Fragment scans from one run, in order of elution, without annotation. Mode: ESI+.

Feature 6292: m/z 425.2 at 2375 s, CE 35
176.9[206], 196.9[175], 218.7[106], 229.1[314], 262.9[505], 310.0[999], 342.9[108], 367.2[103], 371.1[104], 379.2[131], 406.0[222], 407.2[641], 408.1[298], 418.0[116]

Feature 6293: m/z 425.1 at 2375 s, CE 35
197.0[171], 229.2[231], 263.0[999], 279.3[165], 310.1[681], 364.8[228], 379.2[237], 391.9[154], 406.3[115], 407.0[728], 407.8[119], 413.3[242], 414.0[138], 416.3[189]

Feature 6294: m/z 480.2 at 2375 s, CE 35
161.0[44], 175.0[49], 186.9[39], 193.1[101], 205.0[36], 282.2[61], 300.0[231], 311.0[98], 323.2[86], 327.1[57], 329.0[63], 341.1[365], 359.0[999], 462.2[50]

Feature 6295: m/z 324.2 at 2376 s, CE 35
212.0[31], 268.1[999]

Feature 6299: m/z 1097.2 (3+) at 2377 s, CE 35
957.5[41], 1020.9[40], 1022.6[52], 1028.3[45], 1028.9[51], 1058.1[114], 1061.4[999], 1067.4[618], 1082.9[67], 1087.1[57], 1114.4[55], 1167.1[65], 1217.5[62], 1323.2[78]

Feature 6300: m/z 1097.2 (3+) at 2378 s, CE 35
1028.4[46], 1034.4[42], 1055.3[22], 1061.5[999], 1062.5[56], 1063.3[38], 1067.3[479], 1068.0[37], 1068.7[23], 1167.2[32], 1217.6[43], 1323.1[69], 1542.1[26], 1551.3[22]

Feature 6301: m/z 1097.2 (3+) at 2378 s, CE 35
1001.1[21], 1028.8[43], 1034.8[80], 1061.7[999], 1062.7[72], 1067.7[539], 1069.1[35], 1167.4[36], 1217.9[39], 1259.1[39], 1267.2[22], 1323.4[74]

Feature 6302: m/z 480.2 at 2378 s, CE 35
175.0[36], 187.2[33], 193.0[76], 204.9[41], 235.0[44], 282.0[24], 291.2[30], 295.2[23], 300.1[143], 327.2[33], 329.0[39], 341.1[268], 359.1[999], 462.1[48]

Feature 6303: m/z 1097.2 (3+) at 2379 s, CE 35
1048.0[588], 1052.1[562], 1061.5[431], 1067.3[686], 1078.3[511], 1079.4[393], 1084.8[656], 1151.6[999], 1166.8[979], 1241.7[491], 1258.0[533], 1311.1[594], 1457.3[391], 1501.5[505]

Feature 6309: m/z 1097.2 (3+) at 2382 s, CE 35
1022.7[20], 1028.4[39], 1034.5[58], 1052.5[38], 1061.4[999], 1062.6[55], 1067.3[473], 1069.0[33], 1167.1[48], 1217.4[59], 1258.5[29], 1323.0[64], 1542.2[22]

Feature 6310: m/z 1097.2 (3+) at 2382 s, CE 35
856.3[31], 1028.6[72], 1034.5[65], 1061.5[999], 1062.7[36], 1067.5[380], 1068.2[35], 1068.9[32], 1167.1[38], 1217.6[87], 1323.2[127], 1395.6[26], 1500.8[31], 1551.1[32]

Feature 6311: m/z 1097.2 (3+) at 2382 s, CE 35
1028.7[63], 1034.7[73], 1061.7[999], 1063.5[23], 1067.2[60], 1067.9[463], 1217.8[60], 1259.2[20], 1267.2[22], 1323.7[48], 1501.0[24]

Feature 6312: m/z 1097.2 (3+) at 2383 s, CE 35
674.3[339], 858.5[307], 899.4[282], 910.2[339], 1019.0[446], 1077.5[346], 1078.4[360], 1145.1[453], 1217.6[316], 1250.0[541], 1263.1[999], 1272.9[468], 1355.1[363], 1625.2[314]

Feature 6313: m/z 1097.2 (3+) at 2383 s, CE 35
1029.0[37], 1034.9[46], 1062.0[999], 1063.5[27], 1068.1[519], 1069.3[22], 1158.5[26], 1218.1[43], 1323.6[45], 1324.4[21], 1543.1[23]

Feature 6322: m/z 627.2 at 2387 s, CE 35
303.0[564], 465.1[999], 609.5[24]

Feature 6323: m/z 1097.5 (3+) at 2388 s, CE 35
816.2[51], 817.0[35], 988.9[49], 1028.6[45], 1034.7[103], 1043.7[52], 1061.4[999], 1062.6[121], 1067.5[267], 1083.0[39], 1323.0[53], 1551.0[53], 1778.9[42], 1880.6[48]

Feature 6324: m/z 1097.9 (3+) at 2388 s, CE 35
957.4[28], 1016.6[28], 1034.4[217], 1061.7[999], 1063.3[64], 1067.5[637], 1068.6[64], 1083.5[40], 1085.3[39], 1218.1[64], 1258.9[43], 1322.9[36], 1323.7[44], 1436.1[40]

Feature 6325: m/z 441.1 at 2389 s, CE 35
164.9[63], 174.9[46], 190.0[212], 192.9[227], 235.0[888], 279.1[185], 360.2[85], 367.7[84], 386.0[84], 387.2[54], 395.2[57], 405.2[294], 416.8[57], 423.1[999]

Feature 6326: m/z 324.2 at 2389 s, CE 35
212.1[31], 268.1[999], 306.1[36]

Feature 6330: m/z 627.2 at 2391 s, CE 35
303.1[605], 447.2[25], 465.1[999], 591.4[35], 597.3[32]

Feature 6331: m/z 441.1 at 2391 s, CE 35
164.9[63], 175.0[89], 190.0[437], 193.0[417], 207.0[46], 235.0[999], 279.1[163], 319.1[76], 360.0[87], 405.1[419], 413.0[56], 423.0[492], 424.3[103], 435.6[70]

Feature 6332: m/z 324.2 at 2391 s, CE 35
212.1[29], 268.1[999], 306.0[48], 307.1[21]

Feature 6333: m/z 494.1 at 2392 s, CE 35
161.0[72], 179.0[40], 207.1[156], 219.1[101], 230.9[70], 248.8[149], 323.3[38], 325.3[42], 337.2[128], 343.1[244], 355.2[999], 372.9[810], 476.0[51], 485.6[55]

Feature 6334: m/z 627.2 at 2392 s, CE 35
303.0[639], 304.1[939], 316.3[65], 430.1[82], 465.0[606], 466.1[999], 522.9[86], 564.9[110], 594.3[104], 595.3[79], 597.9[132], 601.2[306], 609.8[126], 612.0[110]

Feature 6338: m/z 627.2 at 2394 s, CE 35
303.0[685], 457.5[27], 465.2[999], 585.0[34], 597.3[60], 614.8[22]

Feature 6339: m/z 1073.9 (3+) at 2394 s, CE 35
574.2[211], 613.3[220], 856.3[449], 960.5[258], 981.2[322], 1011.8[720], 1034.5[429], 1123.2[388], 1131.5[732], 1173.2[521], 1182.1[709], 1222.9[229], 1323.0[999], 1360.1[277]

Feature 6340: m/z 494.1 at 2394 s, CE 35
160.9[64], 207.1[153], 219.1[92], 231.0[34], 249.0[212], 309.1[34], 325.2[65], 337.2[98], 343.1[222], 355.1[978], 372.8[999], 464.9[32], 475.8[80], 484.3[31]

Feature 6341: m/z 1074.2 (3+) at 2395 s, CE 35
574.3[120], 856.2[173], 957.3[120], 1000.7[110], 1012.3[198], 1028.7[126], 1034.6[427], 1131.8[190], 1173.6[123], 1182.2[387], 1231.5[138], 1258.9[211], 1323.3[999], 1500.7[395]

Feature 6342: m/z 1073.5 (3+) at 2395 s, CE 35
839.6[141], 924.6[152], 939.6[145], 968.0[145], 1011.8[999], 1028.6[353], 1060.9[137], 1083.2[372], 1122.7[185], 1149.4[704], 1173.0[347], 1230.3[137], 1233.3[305], 1322.7[246]

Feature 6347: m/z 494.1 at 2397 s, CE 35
161.0[31], 161.8[29], 207.0[123], 219.0[129], 231.1[43], 249.0[174], 294.1[30], 309.2[57], 337.1[42], 343.2[257], 355.1[777], 372.8[999], 403.1[31], 476.2[102]

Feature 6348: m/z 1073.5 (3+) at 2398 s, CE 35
574.4[149], 957.3[184], 1034.6[999], 1122.9[141], 1131.6[136], 1173.1[276], 1182.0[253], 1231.7[127], 1258.4[158], 1292.7[168], 1323.0[912], 1351.1[292], 1360.1[128], 1500.5[211]

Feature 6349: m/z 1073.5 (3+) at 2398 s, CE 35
574.4[165], 856.2[309], 1012.0[389], 1030.0[202], 1034.5[744], 1047.2[159], 1122.9[144], 1131.7[335], 1182.3[507], 1258.6[418], 1323.1[999], 1323.8[219], 1360.3[188], 1500.8[509]

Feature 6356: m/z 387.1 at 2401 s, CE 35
207.1[999], 213.1[132], 225.1[316], 284.1[144], 315.8[149], 333.5[113], 341.2[319], 365.9[108], 368.4[725], 369.3[846], 373.4[125], 376.1[157], 378.1[108], 381.0[107]

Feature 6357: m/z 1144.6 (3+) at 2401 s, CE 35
720.1[54], 1052.2[166], 1058.2[24], 1075.8[49], 1081.8[579], 1082.8[34], 1099.7[39], 1105.5[999], 1106.5[23], 1258.7[34], 1288.7[55], 1322.8[47], 1500.5[23], 1586.7[39]

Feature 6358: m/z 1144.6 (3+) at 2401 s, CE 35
661.5[51], 856.4[47], 1052.1[92], 1067.1[37], 1075.9[73], 1081.7[273], 1105.4[999], 1111.1[42], 1230.1[38], 1247.3[34], 1323.0[52], 1500.7[35], 1622.5[34], 1993.5[44]

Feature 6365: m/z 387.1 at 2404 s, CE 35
207.0[999], 225.1[252], 241.2[98], 324.6[54], 330.8[60], 342.4[60], 343.3[111], 368.4[488], 369.2[543], 370.3[73], 374.8[56], 375.6[54], 378.0[150], 380.7[121]

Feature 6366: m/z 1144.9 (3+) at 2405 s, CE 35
770.5[76], 916.3[84], 1020.9[122], 1052.0[239], 1058.9[73], 1081.6[691], 1105.4[999], 1106.4[139], 1200.1[80], 1258.7[85], 1500.6[84], 1586.8[79], 1622.7[92], 1689.8[92]

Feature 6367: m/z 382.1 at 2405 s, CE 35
129.9[70], 177.0[43], 235.9[103], 253.0[999], 307.0[124], 364.3[29]

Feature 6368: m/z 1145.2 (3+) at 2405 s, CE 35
1052.2[82], 1058.3[96], 1081.9[592], 1083.2[35], 1105.5[999], 1106.8[67], 1107.6[21], 1180.0[21], 1209.2[43], 1280.0[33], 1288.5[36], 1289.2[43], 1323.0[39], 1587.3[28]

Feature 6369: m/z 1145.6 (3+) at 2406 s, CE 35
720.2[38], 983.5[27], 997.9[23], 1052.5[79], 1058.5[28], 1082.1[539], 1083.3[42], 1105.8[999], 1107.1[61], 1108.6[27], 1238.4[75], 1289.3[24], 1323.5[102], 1622.6[31]

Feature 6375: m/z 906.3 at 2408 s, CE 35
332.1[46], 340.3[21], 351.2[27], 520.1[284], 538.2[999], 682.3[28], 700.3[183], 870.2[27], 888.3[847]

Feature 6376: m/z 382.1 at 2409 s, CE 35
129.9[53], 177.0[36], 235.8[98], 252.9[999], 307.0[98], 364.1[21]

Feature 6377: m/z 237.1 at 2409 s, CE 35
121.8[319], 149.9[122], 192.1[35], 220.0[999]

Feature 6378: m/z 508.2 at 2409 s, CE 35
158.0[141], 204.1[84], 242.0[393], 249.2[128], 260.0[440], 266.0[139], 284.0[806], 302.1[999], 315.3[92], 346.2[78], 375.2[79], 472.1[594], 476.2[84], 490.2[547]

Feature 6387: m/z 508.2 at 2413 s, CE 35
158.0[207], 204.0[99], 242.1[415], 249.0[442], 260.0[337], 265.9[100], 283.4[108], 284.0[999], 302.0[808], 358.6[105], 472.2[575], 476.0[119], 480.2[81], 490.2[720]

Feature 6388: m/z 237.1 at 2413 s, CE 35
121.9[316], 149.9[124], 192.0[35], 219.9[999]

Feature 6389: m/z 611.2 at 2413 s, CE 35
287.1[292], 288.1[289], 344.0[26], 449.0[345], 450.1[999], 548.4[31], 568.2[22], 581.1[29], 593.9[65], 597.2[29]

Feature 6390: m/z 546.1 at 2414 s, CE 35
340.3[146], 375.1[168], 383.1[138], 407.1[264], 416.8[198], 428.8[226], 431.2[371], 438.8[256], 465.2[166], 503.1[513], 513.9[130], 527.5[403], 528.6[230], 531.1[999]

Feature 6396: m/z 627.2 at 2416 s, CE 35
303.1[999], 465.1[258], 603.3[20], 608.5[27], 609.3[23]

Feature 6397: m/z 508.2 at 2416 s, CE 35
157.9[87], 203.9[133], 242.1[546], 249.1[211], 260.0[213], 284.1[999], 302.1[824], 346.2[76], 437.9[90], 448.6[76], 472.2[550], 476.1[88], 482.7[85], 490.0[589]

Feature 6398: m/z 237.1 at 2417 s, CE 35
121.8[317], 150.0[123], 192.0[57], 219.9[999]

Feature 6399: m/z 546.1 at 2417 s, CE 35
328.2[182], 333.2[179], 357.0[228], 375.1[190], 430.2[188], 431.3[239], 465.3[491], 474.2[418], 503.1[999], 527.3[498], 528.4[352], 531.2[902], 536.5[444], 537.5[188]

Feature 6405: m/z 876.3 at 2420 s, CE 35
351.0[169], 369.1[626], 439.1[31], 489.9[25], 520.3[147], 531.0[999], 538.2[392], 652.1[104], 700.2[65], 858.2[249]

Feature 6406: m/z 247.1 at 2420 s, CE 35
147.9[127], 176.0[146], 185.9[31], 201.0[999], 232.0[304]

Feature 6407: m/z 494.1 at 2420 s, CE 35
161.0[37], 190.9[30], 207.0[189], 219.0[148], 249.0[189], 286.8[32], 337.1[74], 343.2[344], 355.1[999], 365.2[37], 372.4[114], 373.0[730], 448.9[29], 476.1[89]

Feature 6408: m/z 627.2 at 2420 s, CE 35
277.5[21], 303.1[999], 465.2[280], 496.6[31], 542.2[23], 582.6[21], 602.8[90], 609.2[45]

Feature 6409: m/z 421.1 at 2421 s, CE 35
179.0[78], 189.0[67], 216.9[38], 221.1[103], 258.0[70], 274.5[53], 275.1[266], 292.0[999], 308.1[20], 346.1[146], 403.0[35]

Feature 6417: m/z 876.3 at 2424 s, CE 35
351.0[181], 369.0[639], 439.1[21], 490.0[23], 531.0[999], 538.1[54], 652.0[92], 713.6[20], 754.7[24], 858.4[33]

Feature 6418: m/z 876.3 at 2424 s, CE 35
350.9[189], 352.1[103], 369.0[745], 370.1[339], 520.3[43], 530.9[999], 532.0[580], 538.2[164], 539.2[38], 652.0[113], 653.0[86], 714.8[30], 858.1[69], 859.0[29]

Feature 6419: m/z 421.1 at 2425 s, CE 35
178.9[71], 189.0[68], 216.9[31], 220.9[83], 256.0[20], 258.1[56], 275.0[268], 292.1[999], 308.1[26], 346.0[119], 403.1[34]

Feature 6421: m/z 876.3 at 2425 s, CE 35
351.2[286], 352.1[113], 369.0[933], 370.0[521], 371.0[230], 531.0[999], 531.9[632], 533.1[955], 538.3[126], 652.8[103], 654.0[153], 803.2[69], 843.4[70], 859.2[97]

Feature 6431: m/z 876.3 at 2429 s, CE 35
291.1[27], 351.0[200], 369.1[600], 490.2[21], 530.9[999], 652.0[126], 713.7[22], 755.0[22]

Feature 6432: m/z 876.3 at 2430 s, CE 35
345.8[23], 351.0[185], 352.1[88], 369.1[851], 370.1[373], 439.1[27], 530.9[999], 532.0[697], 538.1[43], 652.0[46], 653.0[97], 713.5[30], 714.8[41], 843.9[36]

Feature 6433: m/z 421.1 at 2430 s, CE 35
178.9[68], 189.0[63], 216.9[32], 220.9[94], 258.0[63], 275.0[314], 292.0[999], 308.1[22], 346.2[115], 403.1[34]

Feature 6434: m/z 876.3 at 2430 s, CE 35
351.0[378], 352.0[133], 353.2[65], 369.0[816], 370.1[485], 371.0[170], 530.9[999], 532.0[773], 533.2[600], 652.3[74], 653.4[52], 654.1[144], 754.8[48], 849.2[61]

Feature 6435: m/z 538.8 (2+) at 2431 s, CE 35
422.7[89], 443.2[906], 444.3[101], 458.4[115], 472.5[999], 489.5[768], 529.8[305], 634.4[967], 635.5[243], 639.3[70], 731.5[79], 880.5[103], 943.5[270], 944.5[119]

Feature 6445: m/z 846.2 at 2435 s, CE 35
291.2[25], 321.1[197], 339.0[648], 351.1[32], 369.1[71], 459.9[24], 501.0[999], 531.0[148], 622.1[85], 652.1[41], 684.3[76], 758.0[21], 764.9[21]

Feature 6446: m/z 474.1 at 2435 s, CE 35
179.0[40], 204.1[40], 207.0[56], 226.1[33], 249.1[29], 268.0[999], 428.2[28], 446.1[512], 456.3[32]

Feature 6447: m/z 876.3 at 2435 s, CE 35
346.9[57], 351.0[152], 352.1[155], 369.1[687], 370.1[595], 439.2[100], 520.2[62], 531.1[922], 532.1[999], 652.0[57], 715.0[83], 753.3[63], 826.1[63], 854.1[53]

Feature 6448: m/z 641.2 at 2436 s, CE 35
210.1[30], 268.2[27], 317.1[999], 359.1[52], 401.4[31], 451.8[48], 454.0[31], 479.0[153], 480.3[112], 560.7[46], 566.6[86], 587.5[55], 596.3[47], 630.0[102]

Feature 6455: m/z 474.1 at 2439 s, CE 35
179.1[36], 204.0[42], 207.0[42], 226.0[35], 249.0[21], 268.0[999], 410.1[22], 446.2[503], 456.1[29]

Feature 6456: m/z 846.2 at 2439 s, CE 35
321.1[186], 339.0[675], 345.9[25], 369.0[36], 439.3[36], 501.0[999], 531.0[75], 622.1[119], 683.0[20], 684.1[69], 818.9[30]

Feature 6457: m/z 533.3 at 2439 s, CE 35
205.0[76], 207.0[45], 275.2[71], 276.2[64], 290.1[549], 303.2[58], 318.1[999], 320.1[38], 335.3[55], 336.1[279], 337.2[107], 468.4[42], 485.3[73], 515.3[39]

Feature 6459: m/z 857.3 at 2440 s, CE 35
542.2[714], 559.4[649], 625.1[649], 643.3[733], 647.1[623], 695.1[625], 722.7[752], 729.3[818], 777.7[978], 796.0[999], 797.8[889], 820.6[623], 838.6[816], 852.9[601]

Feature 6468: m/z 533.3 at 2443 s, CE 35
205.0[106], 207.0[50], 273.1[49], 275.1[96], 276.2[90], 290.1[579], 303.2[58], 318.1[999], 335.2[71], 336.2[306], 337.2[106], 468.3[49], 485.3[75], 515.2[46]

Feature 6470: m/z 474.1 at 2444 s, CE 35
175.0[22], 179.0[49], 204.0[46], 207.0[47], 225.9[29], 249.0[28], 268.1[999], 410.1[21], 428.2[20], 446.2[483], 456.0[47]

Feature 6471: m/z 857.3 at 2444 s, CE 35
344.2[167], 530.1[166], 551.7[161], 643.3[999], 738.4[128], 741.4[412], 775.2[564], 792.1[149], 818.2[249], 820.5[176], 822.5[445], 835.2[277], 835.9[421], 839.3[157]

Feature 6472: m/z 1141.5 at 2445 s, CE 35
602.5[155], 1083.7[765], 1100.6[222], 1108.6[190], 1112.4[118], 1113.1[232], 1114.5[488], 1116.6[485], 1117.7[574], 1120.0[232], 1120.9[999], 1121.9[172], 1125.0[204], 1126.3[292]

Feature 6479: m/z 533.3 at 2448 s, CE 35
205.0[99], 207.0[54], 275.2[77], 276.1[83], 290.2[562], 303.2[47], 318.2[999], 335.2[50], 336.1[275], 337.3[127], 394.2[235], 468.2[52], 485.3[85], 515.2[58]

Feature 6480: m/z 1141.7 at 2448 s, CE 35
551.3[107], 727.3[98], 1103.3[308], 1106.3[239], 1107.4[108], 1112.6[208], 1114.8[142], 1116.2[238], 1117.8[227], 1120.7[999], 1122.9[264], 1125.2[129], 1126.2[161], 1127.2[110]

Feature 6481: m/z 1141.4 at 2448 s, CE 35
433.3[48], 840.4[53], 1093.7[145], 1098.2[100], 1106.0[67], 1108.8[110], 1110.0[154], 1113.1[69], 1114.7[81], 1117.0[96], 1118.4[55], 1120.7[999], 1122.4[88], 1126.3[61]

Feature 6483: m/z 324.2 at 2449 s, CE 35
162.0[21], 212.0[31], 268.1[999]

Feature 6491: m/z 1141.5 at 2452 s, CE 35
662.5[86], 840.3[85], 1100.8[410], 1104.4[171], 1105.5[85], 1109.1[87], 1110.3[211], 1114.6[252], 1116.7[601], 1117.5[145], 1118.2[487], 1120.8[999], 1122.6[95], 1125.5[112]

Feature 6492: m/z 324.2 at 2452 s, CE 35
162.0[28], 212.0[30], 268.1[999]

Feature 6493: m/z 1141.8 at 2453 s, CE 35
841.8[252], 1089.7[457], 1096.1[416], 1100.9[295], 1101.8[420], 1104.9[632], 1109.2[485], 1111.9[539], 1116.6[434], 1118.2[995], 1120.8[999], 1122.8[686], 1125.4[825], 1128.8[381]

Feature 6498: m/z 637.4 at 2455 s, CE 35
231.0[210], 328.1[999], 407.2[25], 427.2[92], 619.2[26]

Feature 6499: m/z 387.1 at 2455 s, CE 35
161.1[31], 174.9[35], 189.1[44], 207.0[999], 225.0[126], 350.9[28], 368.3[43], 369.0[421], 377.6[38], 380.7[20]

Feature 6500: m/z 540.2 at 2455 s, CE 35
177.0[54], 192.9[88], 209.0[727], 210.9[46], 274.2[39], 327.1[43], 330.1[101], 369.2[66], 383.2[148], 387.2[875], 401.1[91], 402.3[48], 419.1[999], 521.9[47]

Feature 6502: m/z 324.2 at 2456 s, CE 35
162.0[35], 212.0[29], 268.1[999]

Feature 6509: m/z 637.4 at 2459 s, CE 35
231.1[216], 328.2[999], 407.2[30], 427.2[93], 619.4[48]

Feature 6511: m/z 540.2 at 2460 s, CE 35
177.1[57], 209.0[936], 327.1[45], 330.1[99], 369.3[102], 383.1[214], 387.2[939], 401.0[138], 419.2[999], 446.3[41], 496.2[74], 518.9[47], 522.2[66], 522.9[50]

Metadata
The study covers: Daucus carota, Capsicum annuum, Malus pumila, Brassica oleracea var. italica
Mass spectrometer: LTQ-FT (Thermo Fisher Scientific)
Run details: organism: Brassica rapa var. pekinensis; tissue: shoot; isolate: KDRI2022_SE62_KP005
Study: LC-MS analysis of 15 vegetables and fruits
